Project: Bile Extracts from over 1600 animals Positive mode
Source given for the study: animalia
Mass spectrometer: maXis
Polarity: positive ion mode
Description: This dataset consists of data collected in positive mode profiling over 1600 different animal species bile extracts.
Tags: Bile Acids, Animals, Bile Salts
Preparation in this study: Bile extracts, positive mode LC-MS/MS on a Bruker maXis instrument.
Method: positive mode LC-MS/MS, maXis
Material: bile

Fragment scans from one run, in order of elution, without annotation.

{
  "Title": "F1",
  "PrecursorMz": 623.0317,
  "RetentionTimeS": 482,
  "ms2": [[623.0336,92],[558.0104,39],[541.0102,23],[540.0089,100],[539.8842,6],[478.9818,11],[477.9895,53],[475.9949,33],[457.9901,11],[455.9843,33],[415.9817,14],[415.9629,10],[414.9629,6],[413.9840,17],[413.9542,17],[395.9626,6],[393.9592,14],[371.9562,6],[353.9534,8],[352.9508,5],[351.9597,15],[333.9463,7],[331.9515,15],[311.9492,7],[291.9590,7],[290.9289,6],[289.9509,9],[287.9663,6],[274.9294,7],[267.9363,7],[248.9807,10],[247.9375,5],[226.9515,7],[204.9739,6],[184.9622,6],[125.9927,13]]
}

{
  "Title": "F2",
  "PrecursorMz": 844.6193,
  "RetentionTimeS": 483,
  "ms2": [[844.6205,5],[787.6177,4],[787.5333,5],[786.5634,6],[785.5461,18],[785.4695,4],[784.5638,4],[783.5368,4],[783.4780,3],[663.5092,6],[662.5414,4],[661.5379,6],[660.5223,3],[659.5471,4],[656.5573,5],[655.5678,3],[655.4806,3],[641.5661,4],[639.5764,4],[553.3187,3],[368.8925,3],[310.9373,3],[270.9804,3],[264.2413,4],[264.2137,3],[232.9026,3],[226.9480,7],[207.9987,4],[185.0779,5],[184.0744,100],[184.0129,3],[158.9761,3],[146.9831,27],[138.0528,4],[137.1317,4],[124.9940,3]]
}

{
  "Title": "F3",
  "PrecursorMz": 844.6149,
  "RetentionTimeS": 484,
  "ms2": [[844.6192,7],[841.1586,3],[787.5388,3],[786.5479,8],[786.4971,6],[785.5547,17],[785.4619,5],[784.5143,5],[783.5858,4],[783.5016,5],[696.5175,3],[664.5501,4],[663.5189,6],[662.5389,3],[661.5405,7],[659.5294,4],[657.5780,3],[656.5834,4],[641.5772,3],[639.5406,4],[436.9729,3],[278.2771,5],[270.9789,3],[264.2647,6],[232.9081,4],[203.1879,3],[200.9513,3],[185.0796,8],[185.0520,3],[184.0747,100],[146.9848,22],[135.0053,5],[112.1248,3],[109.1056,5],[100.0909,3],[97.1033,5]]
}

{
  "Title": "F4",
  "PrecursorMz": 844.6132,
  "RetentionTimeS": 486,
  "ms2": [[844.6088,8],[842.5783,3],[787.5228,3],[786.5566,6],[786.4965,6],[785.5458,18],[783.5452,6],[783.5048,4],[782.5689,2],[663.5187,7],[662.5697,7],[661.5722,4],[656.5681,5],[655.5593,7],[655.4828,3],[654.5383,3],[652.5914,2],[604.8477,2],[436.8670,3],[361.2678,2],[341.3011,3],[310.9250,2],[283.0036,2],[264.2773,3],[226.9531,6],[216.9302,3],[185.0797,9],[184.0736,100],[164.9961,2],[146.9801,21],[135.0048,2],[123.1084,3],[119.0940,5],[110.1063,3],[98.0995,2],[97.0958,2]]
}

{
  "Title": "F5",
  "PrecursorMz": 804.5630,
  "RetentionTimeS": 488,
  "ms2": [[749.5885,2],[749.5284,3],[749.4826,2],[748.5615,6],[745.4758,5],[625.5660,5],[625.5045,4],[625.4388,2],[624.5688,11],[624.5165,7],[624.4714,2],[623.5096,9],[623.4517,5],[622.4981,7],[622.4538,2],[622.4074,2],[621.4808,7],[600.5065,2],[599.4904,2],[385.2630,2],[313.2798,2],[263.2362,2],[242.9366,3],[226.9499,3],[201.1461,2],[186.0741,2],[185.0769,4],[184.0744,100],[183.1038,2],[173.1315,2],[164.0128,2],[159.1191,2],[146.9823,14],[125.0014,3],[121.1014,2],[95.0866,2]]
}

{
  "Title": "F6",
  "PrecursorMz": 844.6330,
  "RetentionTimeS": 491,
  "ms2": [[787.5409,9],[786.5675,5],[785.5465,26],[783.5234,5],[712.5496,6],[711.5608,6],[711.4951,6],[664.5474,6],[663.5345,6],[662.5625,6],[662.5268,4],[661.5439,8],[657.5852,5],[656.5646,10],[656.5276,6],[655.5789,11],[653.4706,5],[652.4473,8],[652.4091,8],[640.5823,4],[639.6151,4],[637.5406,4],[529.4836,4],[528.4763,8],[436.8828,4],[343.3159,4],[310.9177,7],[226.9366,4],[201.1569,4],[196.0825,4],[185.0734,7],[184.0755,100],[146.9831,40],[146.9369,4],[117.0749,4],[104.1042,4]]
}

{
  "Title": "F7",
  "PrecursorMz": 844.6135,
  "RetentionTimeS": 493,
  "ms2": [[842.5880,3],[841.1793,3],[788.5281,4],[787.5367,3],[787.4444,3],[786.5558,11],[785.5860,9],[785.5225,10],[783.5193,6],[757.5656,3],[712.5469,3],[711.5399,10],[663.5430,4],[663.5071,5],[661.5566,11],[661.4926,5],[657.5522,4],[656.5505,10],[655.5542,7],[653.4841,5],[652.4620,11],[652.3732,3],[641.5248,3],[528.4642,9],[368.8843,3],[341.2825,3],[297.0154,3],[244.9745,3],[226.9546,7],[200.9525,6],[185.0760,3],[184.0746,100],[158.9656,5],[146.9855,19],[126.1389,3],[121.0986,3]]
}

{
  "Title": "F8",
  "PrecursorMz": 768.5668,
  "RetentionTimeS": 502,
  "ms2": [[766.5886,4],[711.5221,6],[711.4742,4],[710.5115,8],[709.5115,21],[708.5391,4],[697.5450,4],[697.4792,4],[673.5139,6],[653.4861,4],[652.4836,6],[638.4280,4],[628.5466,4],[627.5658,5],[587.5279,5],[587.4901,4],[585.5240,6],[563.5432,12],[528.4754,7],[515.4691,5],[514.4622,4],[498.8309,4],[430.8410,4],[362.9430,4],[286.9745,4],[232.9168,5],[226.9493,23],[200.9581,10],[186.0786,4],[185.0746,4],[184.0743,100],[164.0128,8],[146.9836,32],[135.1149,4],[120.9661,5],[111.1192,5]]
}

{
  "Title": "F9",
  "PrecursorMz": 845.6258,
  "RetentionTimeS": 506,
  "ms2": [[788.5209,5],[787.5413,5],[786.5449,8],[785.5551,17],[785.5031,12],[783.5522,4],[712.5468,4],[711.5582,7],[711.5142,7],[664.5320,4],[663.5250,10],[662.5529,4],[661.5684,7],[661.5309,5],[657.5694,5],[656.5654,7],[652.4770,14],[640.5763,3],[639.5864,7],[639.5358,3],[528.4539,4],[378.9076,5],[330.2455,3],[226.9565,7],[226.9329,3],[222.0046,3],[216.9260,5],[200.9571,10],[185.0751,6],[184.0733,100],[184.0365,5],[176.9734,3],[155.0118,4],[146.9818,33],[135.0074,3],[97.0984,5]]
}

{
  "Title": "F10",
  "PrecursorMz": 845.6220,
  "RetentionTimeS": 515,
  "ms2": [[845.6206,10],[787.4861,4],[786.5326,14],[785.5291,25],[725.4829,4],[714.5430,4],[711.5481,5],[711.5077,5],[707.1684,5],[663.5503,4],[662.5588,5],[661.5752,6],[661.5176,4],[656.5755,4],[655.5079,3],[652.4705,4],[640.5695,4],[639.5828,4],[528.4735,7],[446.9016,4],[438.1711,4],[422.9459,4],[378.9196,4],[368.8923,5],[336.9266,6],[310.9238,7],[226.9572,7],[208.0054,6],[200.9513,11],[185.0762,4],[185.0517,5],[184.0736,100],[158.9619,4],[146.9847,41],[137.1322,4],[109.1014,5]]
}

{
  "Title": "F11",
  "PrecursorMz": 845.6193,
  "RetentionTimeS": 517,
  "ms2": [[845.6207,12],[842.5307,6],[842.2029,7],[787.5931,6],[787.5363,7],[787.4912,5],[786.5399,22],[785.5475,18],[785.5030,15],[782.5682,5],[721.5038,7],[663.5059,7],[662.5568,13],[661.5513,31],[657.5816,9],[656.5606,11],[653.4856,8],[652.4547,10],[640.6021,7],[639.5637,5],[639.5332,5],[436.7711,6],[374.9289,6],[341.3191,7],[336.9163,6],[298.9055,8],[232.9052,6],[226.9564,16],[200.9526,30],[189.9857,6],[185.0756,8],[184.0731,100],[184.0308,7],[174.9559,8],[146.9862,30],[121.1016,9]]
}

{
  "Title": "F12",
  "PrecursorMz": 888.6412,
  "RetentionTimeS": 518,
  "ms2": [[885.5349,4],[822.5916,4],[820.6195,4],[818.5746,3],[798.5129,2],[797.5248,3],[759.4850,3],[703.5623,3],[702.5621,4],[698.7440,2],[639.5189,3],[638.5935,2],[582.7892,2],[488.8795,2],[478.8729,4],[412.8712,3],[352.9024,3],[352.8485,2],[344.8910,2],[310.9186,2],[226.9552,13],[218.9230,3],[216.9243,4],[216.9049,2],[208.0054,3],[202.9871,2],[200.9479,10],[185.0771,4],[184.0748,100],[184.0238,4],[183.2132,3],[174.9465,2],[158.9641,2],[146.9845,10],[145.1057,2],[104.1147,3]]
}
